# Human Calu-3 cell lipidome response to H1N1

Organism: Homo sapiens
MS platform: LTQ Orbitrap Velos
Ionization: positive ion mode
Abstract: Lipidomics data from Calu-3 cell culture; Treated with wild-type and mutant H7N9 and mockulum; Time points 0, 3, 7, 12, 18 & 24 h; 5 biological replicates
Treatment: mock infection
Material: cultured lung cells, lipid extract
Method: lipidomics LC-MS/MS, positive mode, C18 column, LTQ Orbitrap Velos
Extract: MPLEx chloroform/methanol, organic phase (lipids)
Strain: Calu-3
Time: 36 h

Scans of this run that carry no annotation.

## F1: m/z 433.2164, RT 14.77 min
INTENSE (above 50% of base peak) at m/z 320.857, 322.878, 415.170.
MODERATE (15-50%) at m/z 309.123, 377.059, 104.972.
FAINT (below 15%) at m/z 318.850, 337.134, 208.908, 210.922, 313.136, 424.764, 323.894, 321.888, 416.275, 273.195, 193.136, 376.103, 320.194, 279.132, 335.157.

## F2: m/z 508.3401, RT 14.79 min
INTENSE (above 50% of base peak) at m/z 490.266.
MODERATE (15-50%) at m/z 184.054, 354.197, 311.185, 421.397, 453.235, 449.155, 465.282.
FAINT (below 15%) at m/z 418.350, 406.187, 463.259, 384.288, 429.083, 480.453, 438.206, 267.315, 191.055, 380.681, 447.151, 410.367, 493.440, 462.565, 327.282, 309.191, 386.043, 427.047, 400.661, 290.036.

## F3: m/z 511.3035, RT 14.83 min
INTENSE (above 50% of base peak) at m/z 184.073, 104.107.
MODERATE (15-50%) at m/z 185.076, 186.077, 495.059, 413.884, 133.084.
FAINT (below 15%) at m/z 275.813, 410.315, 396.951, 329.296, 156.952, 276.291, 263.732, 203.860, 147.859, 400.705, 165.204, 472.210, 367.184, 98.990.

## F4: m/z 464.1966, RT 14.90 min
INTENSE (above 50% of base peak) at m/z 405.240, 408.106.
MODERATE (15-50%) at m/z 257.033, 163.016, 176.992, 275.007, 352.043, 407.099, 171.138.
FAINT (below 15%) at m/z 125.000, 181.027, 184.072, 328.215, 258.036, 252.997, 111.021, 437.173, 148.120, 398.264, 242.971, 107.104, 296.034, 183.087.

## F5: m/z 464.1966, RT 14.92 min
INTENSE (above 50% of base peak) at m/z 408.156.
MODERATE (15-50%) at m/z 447.214, 405.304, 446.260, 407.219.
FAINT (below 15%) at m/z 257.085, 455.520, 258.029, 387.275, 428.684, 310.343, 364.360, 433.315, 404.215, 351.267.

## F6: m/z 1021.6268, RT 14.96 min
INTENSE (above 50% of base peak) at m/z 520.335.
MODERATE (15-50%) at m/z 960.562.
FAINT (below 15%) at m/z 542.133, 1003.784, 965.469, 546.206, 918.487, 899.318, 916.707, 959.893, 944.784, 902.339, 543.187, 502.306, 832.209, 991.883, 958.587, 933.526, 735.341, 977.738, 461.269, 860.227, 711.038, 1004.550, 990.778, 984.474, 970.388, 978.678.

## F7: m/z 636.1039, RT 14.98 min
INTENSE (above 50% of base peak) at m/z 184.072, 573.066, 133.086, 104.107.
MODERATE (15-50%) at m/z 437.292, 177.111, 168.163, 405.782, 226.082, 219.857.

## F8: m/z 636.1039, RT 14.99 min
INTENSE (above 50% of base peak) at m/z 618.430.
MODERATE (15-50%) at m/z 473.418.
FAINT (below 15%) at m/z 617.342, 562.706, 474.337, 607.177, 580.230, 375.239, 367.733, 291.268, 399.491, 561.992.

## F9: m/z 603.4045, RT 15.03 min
INTENSE (above 50% of base peak) at m/z 543.151, 575.161, 585.424.
MODERATE (15-50%) at m/z 561.273, 562.256, 263.226, 544.180, 574.214, 461.268, 586.340, 529.454, 443.387, 175.135, 580.933, 247.767, 341.316, 499.362, 497.352.
FAINT (below 15%) at m/z 135.014, 201.850, 558.015, 165.067, 209.153, 265.170, 547.256, 541.465, 559.339, 587.440.

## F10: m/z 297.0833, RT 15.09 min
INTENSE (above 50% of base peak) at m/z 241.156, 279.275.
MODERATE (15-50%) at m/z 237.198, 219.086, 251.282, 185.045, 230.105, 133.159, 281.056, 288.034, 197.254, 181.128, 182.995, 278.251, 205.000.
FAINT (below 15%) at m/z 113.124, 268.978, 104.025, 167.055, 115.062, 123.106, 105.101.

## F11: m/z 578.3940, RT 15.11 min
INTENSE (above 50% of base peak) at m/z 520.409, 560.236.
MODERATE (15-50%) at m/z 561.383, 517.230, 519.190.
FAINT (below 15%) at m/z 504.141, 518.279, 354.326, 239.282, 569.990, 548.355, 522.282, 353.328, 479.237, 525.136, 569.284, 521.449, 543.337, 542.290, 534.348, 255.147, 533.296, 532.438, 485.323, 523.250, 445.307, 535.473, 431.336.

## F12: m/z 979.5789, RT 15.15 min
INTENSE (above 50% of base peak) at m/z 502.298, 478.231.
MODERATE (15-50%) at m/z 918.397, 484.452.
FAINT (below 15%) at m/z 857.431, 361.199, 337.341, 501.464, 460.317, 919.458, 961.599, 894.415, 943.191, 935.732, 921.304, 962.336, 944.380, 936.713, 876.302, 746.300, 830.647, 520.288, 790.733.

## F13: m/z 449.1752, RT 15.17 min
INTENSE (above 50% of base peak) at m/z 393.089, 242.934.
MODERATE (15-50%) at m/z 392.158, 337.113, 336.093.
FAINT (below 15%) at m/z 417.115, 281.049, 260.927, 258.996, 259.982, 335.092, 224.086, 225.083, 391.469, 223.025, 280.136, 273.143, 147.008, 279.163, 215.109, 217.128, 165.043, 419.218, 361.145, 241.978, 177.085, 431.361, 255.238.

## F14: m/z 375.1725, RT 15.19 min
INTENSE (above 50% of base peak) at m/z 319.102.
FAINT (below 15%) at m/z 357.166, 263.079.

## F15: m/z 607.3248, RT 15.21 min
INTENSE (above 50% of base peak) at m/z 590.244.
MODERATE (15-50%) at m/z 322.208, 565.906, 565.057, 521.170, 427.218, 356.237, 267.211, 546.903, 509.182, 166.106, 548.077.
FAINT (below 15%) at m/z 552.348, 505.216, 549.270, 266.284, 342.413, 366.176, 462.711, 579.117, 404.248, 341.318, 324.029, 504.259, 578.316, 126.943, 517.316, 579.952.

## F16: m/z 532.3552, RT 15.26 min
INTENSE (above 50% of base peak) at m/z 473.149, 501.441, 487.370.
MODERATE (15-50%) at m/z 514.311, 472.003, 490.751.
FAINT (below 15%) at m/z 522.677, 515.265, 184.181, 431.411, 491.912, 503.353, 502.507, 334.114, 476.570, 318.333, 308.047, 504.436, 351.279, 471.313, 354.307, 419.162, 475.352, 393.242, 123.852, 473.947, 468.168, 413.877.

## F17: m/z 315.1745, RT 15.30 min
INTENSE (above 50% of base peak) at m/z 117.035.
MODERATE (15-50%) at m/z 193.039.
FAINT (below 15%) at m/z 297.110, 195.058, 237.247, 121.047.

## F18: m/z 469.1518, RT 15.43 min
INTENSE (above 50% of base peak) at m/z 450.388, 451.400.
MODERATE (15-50%) at m/z 452.467, 184.054, 104.125.
FAINT (below 15%) at m/z 185.078, 375.115, 409.946, 381.271, 414.365, 425.255, 213.029, 376.212, 355.286, 389.088, 319.887, 385.081, 382.047, 411.371, 272.107.

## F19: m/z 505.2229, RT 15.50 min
INTENSE (above 50% of base peak) at m/z 419.254.
MODERATE (15-50%) at m/z 488.326, 265.163, 489.330.
FAINT (below 15%) at m/z 450.153, 399.249, 352.401, 446.280, 401.210, 447.399, 408.387, 336.229, 478.538, 321.089, 349.121, 358.023, 313.111, 430.497, 451.887, 377.208, 460.556, 445.243, 474.162, 458.958.

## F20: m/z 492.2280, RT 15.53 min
INTENSE (above 50% of base peak) at m/z 447.169.
MODERATE (15-50%) at m/z 391.107.
FAINT (below 15%) at m/z 337.273, 156.077, 335.046, 104.107, 184.073.

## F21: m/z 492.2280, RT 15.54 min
INTENSE (above 50% of base peak) at m/z 474.161, 474.803, 403.283, 429.104, 477.106, 339.015, 451.001.
MODERATE (15-50%) at m/z 433.852, 435.349, 404.148, 420.815, 412.009.
FAINT (below 15%) at m/z 449.091.

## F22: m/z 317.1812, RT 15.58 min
INTENSE (above 50% of base peak) at m/z 118.029, 117.051, 299.162.
MODERATE (15-50%) at m/z 119.069, 195.175.
FAINT (below 15%) at m/z 271.193, 194.114, 197.139, 285.278, 183.123, 239.120, 297.068, 196.147, 274.980, 257.175, 281.112, 261.132, 154.952, 122.157, 120.931, 300.275, 168.106, 122.986, 312.102, 286.188, 289.211, 203.053, 175.127.

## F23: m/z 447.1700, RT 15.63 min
INTENSE (above 50% of base peak) at m/z 391.086, 335.088.
MODERATE (15-50%) at m/z 279.033.
FAINT (below 15%) at m/z 271.215, 215.124, 258.978, 223.109, 241.147, 176.987, 392.148, 159.114, 307.216.

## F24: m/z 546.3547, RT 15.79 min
INTENSE (above 50% of base peak) at m/z 528.345, 184.006, 529.374.
MODERATE (15-50%) at m/z 441.254, 459.264, 485.261.
FAINT (below 15%) at m/z 487.235, 516.184, 546.356, 208.000, 527.500.

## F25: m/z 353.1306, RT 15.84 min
INTENSE (above 50% of base peak) at m/z 335.129.
MODERATE (15-50%) at m/z 336.026, 293.157, 233.139, 234.152, 295.059, 282.318, 269.258.
FAINT (below 15%) at m/z 317.333, 271.200, 237.199, 152.032, 311.188, 332.825, 314.289, 280.232, 229.261, 238.192, 318.230, 323.269, 173.095, 291.217, 175.136, 109.004, 321.201, 95.108, 293.932, 235.278.

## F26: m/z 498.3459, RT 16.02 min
INTENSE (above 50% of base peak) at m/z 184.073.
MODERATE (15-50%) at m/z 185.077, 186.077.
FAINT (below 15%) at m/z 498.346, 104.107, 480.334, 365.020.

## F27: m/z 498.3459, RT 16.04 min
INTENSE (above 50% of base peak) at m/z 480.434.
MODERATE (15-50%) at m/z 184.040, 186.083, 185.014.
FAINT (below 15%) at m/z 344.239, 428.087, 328.028, 478.548, 437.938, 400.009, 439.155, 454.270, 414.109, 422.133, 436.178, 339.349, 437.313, 341.172, 448.338, 399.250, 470.859.

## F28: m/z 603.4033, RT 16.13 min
INTENSE (above 50% of base peak) at m/z 518.335, 265.244.
MODERATE (15-50%) at m/z 575.200, 379.438, 585.491, 262.134, 163.185, 319.364, 500.232, 561.622, 552.588, 202.962, 566.498, 574.142.
FAINT (below 15%) at m/z 247.244, 498.301, 321.295, 497.297, 291.149, 208.063, 547.097, 572.037, 588.684, 548.952, 594.441, 523.346, 521.300, 469.249.

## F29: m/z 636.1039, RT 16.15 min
INTENSE (above 50% of base peak) at m/z 618.558, 617.474.
MODERATE (15-50%) at m/z 455.346, 577.610, 576.503, 532.468, 283.126, 580.201, 606.233, 396.319, 252.273, 613.085, 604.294, 184.101, 575.524, 265.268.
FAINT (below 15%) at m/z 629.988, 502.866, 595.428, 178.111, 323.921, 600.255, 579.336, 533.161, 366.433, 521.467, 478.092, 322.191.

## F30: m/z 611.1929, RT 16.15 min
INTENSE (above 50% of base peak) at m/z 117.010, 447.169, 161.036.
MODERATE (15-50%) at m/z 179.046, 356.070, 259.013, 355.069, 405.026, 311.044, 375.015.
FAINT (below 15%) at m/z 433.153, 353.187, 221.084, 341.054, 147.020, 285.008, 149.044, 611.200, 211.051, 323.176, 377.092, 286.010, 282.051, 416.037, 222.084, 359.065, 300.062, 239.094.

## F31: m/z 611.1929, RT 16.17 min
INTENSE (above 50% of base peak) at m/z 405.024.
MODERATE (15-50%) at m/z 593.348, 447.190, 559.795, 526.176.
FAINT (below 15%) at m/z 331.936, 424.943, 580.064, 581.320, 568.365, 506.280, 221.122, 433.257, 555.142, 355.054, 408.265, 575.273, 423.371, 369.760, 567.075, 603.708, 569.007, 465.151.

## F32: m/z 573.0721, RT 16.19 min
INTENSE (above 50% of base peak) at m/z 511.349, 555.388, 554.379, 512.229.
MODERATE (15-50%) at m/z 499.267, 513.245, 556.488, 498.225.
FAINT (below 15%) at m/z 542.349, 485.360, 545.252, 184.075, 563.821, 564.492, 260.997, 467.242, 517.218, 537.576, 427.453, 425.314, 510.187, 436.305, 469.298, 488.369, 528.925, 514.352, 243.063, 207.960.

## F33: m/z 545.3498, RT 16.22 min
INTENSE (above 50% of base peak) at m/z 184.073, 104.107.
MODERATE (15-50%) at m/z 207.052, 185.077.
FAINT (below 15%) at m/z 105.110, 527.331, 283.263, 486.263, 339.289, 211.181, 528.045, 426.444, 455.348, 243.755, 341.043.

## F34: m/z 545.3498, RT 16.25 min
INTENSE (above 50% of base peak) at m/z 527.299.
MODERATE (15-50%) at m/z 184.014.
FAINT (below 15%) at m/z 207.085, 528.225, 518.245, 485.279, 484.164, 502.250, 358.408, 516.513, 501.079, 509.686, 283.295, 489.067, 473.275, 427.301, 493.748, 185.094, 443.361, 471.482, 486.245, 294.257, 433.267, 327.203, 529.168.

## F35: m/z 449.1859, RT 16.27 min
INTENSE (above 50% of base peak) at m/z 242.944.
MODERATE (15-50%) at m/z 417.262, 393.230.
FAINT (below 15%) at m/z 392.298, 146.965, 431.876, 431.020, 239.162, 433.041, 421.747, 389.343, 133.135, 375.378, 387.332, 361.321, 406.134.

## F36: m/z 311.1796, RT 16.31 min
INTENSE (above 50% of base peak) at m/z 233.079.
MODERATE (15-50%) at m/z 205.177, 105.143.
FAINT (below 15%) at m/z 207.151, 167.079, 293.320, 181.150, 193.059, 219.179, 279.327, 251.211, 143.151, 178.179, 275.299, 191.208, 179.136, 234.092, 303.185, 131.139.

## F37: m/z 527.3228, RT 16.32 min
INTENSE (above 50% of base peak) at m/z 510.302, 398.141, 342.298.
MODERATE (15-50%) at m/z 454.216, 191.071, 509.386.
FAINT (below 15%) at m/z 341.357, 453.420, 518.493, 484.304, 135.085, 496.390, 386.299, 467.264, 475.507, 471.263, 483.267.

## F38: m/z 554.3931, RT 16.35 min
INTENSE (above 50% of base peak) at m/z 537.366, 496.402, 536.173.
MODERATE (15-50%) at m/z 498.270, 283.835.
FAINT (below 15%) at m/z 495.218, 510.337, 511.183, 518.519, 382.360, 524.312, 512.412, 533.005, 501.613, 477.651, 494.467, 467.225, 341.304, 413.362, 499.163, 366.295, 492.765, 364.265, 493.799, 398.079, 502.726, 519.356, 546.336.

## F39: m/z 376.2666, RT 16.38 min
INTENSE (above 50% of base peak) at m/z 376.266.
MODERATE (15-50%) at m/z 361.242.
FAINT (below 15%) at m/z 360.238, 239.150, 359.232, 240.155, 253.166, 238.146, 254.172, 316.189, 317.193, 255.176.

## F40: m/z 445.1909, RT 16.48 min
INTENSE (above 50% of base peak) at m/z 389.116, 335.157.
MODERATE (15-50%) at m/z 271.140, 241.127, 332.992.
FAINT (below 15%) at m/z 279.046, 215.042, 353.197, 427.369, 243.159, 429.177, 159.008, 428.372, 223.058, 325.163, 415.246.

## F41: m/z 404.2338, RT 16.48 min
INTENSE (above 50% of base peak) at m/z 357.220, 404.233.
MODERATE (15-50%) at m/z 386.223.
FAINT (below 15%) at m/z 356.212, 374.221.

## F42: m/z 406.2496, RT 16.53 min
INTENSE (above 50% of base peak) at m/z 359.226, 406.245.
MODERATE (15-50%) at m/z 372.243, 388.229, 373.246, 358.195, 358.213.
FAINT (below 15%) at m/z 357.218, 252.269, 375.225, 136.062, 351.041, 238.145, 239.153.

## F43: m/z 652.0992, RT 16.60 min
INTENSE (above 50% of base peak) at m/z 634.483, 635.179, 633.414, 591.357.
MODERATE (15-50%) at m/z 599.994, 573.613, 623.325, 567.198.
FAINT (below 15%) at m/z 549.234, 523.369, 593.082, 565.215, 635.954, 283.138, 553.385, 424.241, 605.202, 518.291, 596.519, 610.860, 632.374, 609.985, 384.776, 479.518, 177.914, 641.692, 534.329, 566.529.

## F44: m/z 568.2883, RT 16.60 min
INTENSE (above 50% of base peak) at m/z 509.263, 104.107.
FAINT (below 15%) at m/z 146.982, 481.227, 184.073, 463.219, 374.258, 363.289, 195.036, 512.296.

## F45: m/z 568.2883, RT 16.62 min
INTENSE (above 50% of base peak) at m/z 374.223, 509.271.
MODERATE (15-50%) at m/z 481.237, 463.289, 550.316.
FAINT (below 15%) at m/z 538.266, 194.988, 551.448, 510.363, 549.540, 508.140, 507.221, 512.411, 184.112, 559.095, 342.269, 344.313, 375.056, 253.168.

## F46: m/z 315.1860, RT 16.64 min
INTENSE (above 50% of base peak) at m/z 116.998, 297.231.
MODERATE (15-50%) at m/z 269.133, 240.200, 193.173, 165.168, 259.099.
FAINT (below 15%) at m/z 279.725, 284.729, 301.196, 187.098, 223.095, 255.102, 300.335, 274.010, 253.227, 195.209, 230.015, 205.137, 188.956, 215.092, 121.093, 211.175.

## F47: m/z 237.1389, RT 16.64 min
INTENSE (above 50% of base peak) at m/z 237.139.
MODERATE (15-50%) at m/z 116.968, 195.036.
FAINT (below 15%) at m/z 134.979, 222.115, 210.128.

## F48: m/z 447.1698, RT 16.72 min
INTENSE (above 50% of base peak) at m/z 391.161.
FAINT (below 15%) at m/z 335.140, 309.175, 221.122, 429.343, 289.183, 259.068, 279.149, 141.079, 327.214, 223.144, 307.193.

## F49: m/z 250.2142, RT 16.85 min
INTENSE (above 50% of base peak) at m/z 232.152.
MODERATE (15-50%) at m/z 233.144, 190.183, 222.125, 177.217, 215.097.
FAINT (below 15%) at m/z 153.155, 193.214, 209.008, 207.092, 161.105, 123.102, 191.115, 212.253, 178.119.

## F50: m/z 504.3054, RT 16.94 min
INTENSE (above 50% of base peak) at m/z 486.317, 445.289.
MODERATE (15-50%) at m/z 363.289.
FAINT (below 15%) at m/z 443.332, 461.305, 240.168, 104.117, 446.185, 487.264.

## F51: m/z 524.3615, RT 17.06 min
INTENSE (above 50% of base peak) at m/z 184.073.
MODERATE (15-50%) at m/z 185.077, 186.077.
FAINT (below 15%) at m/z 524.362, 104.107, 506.350.
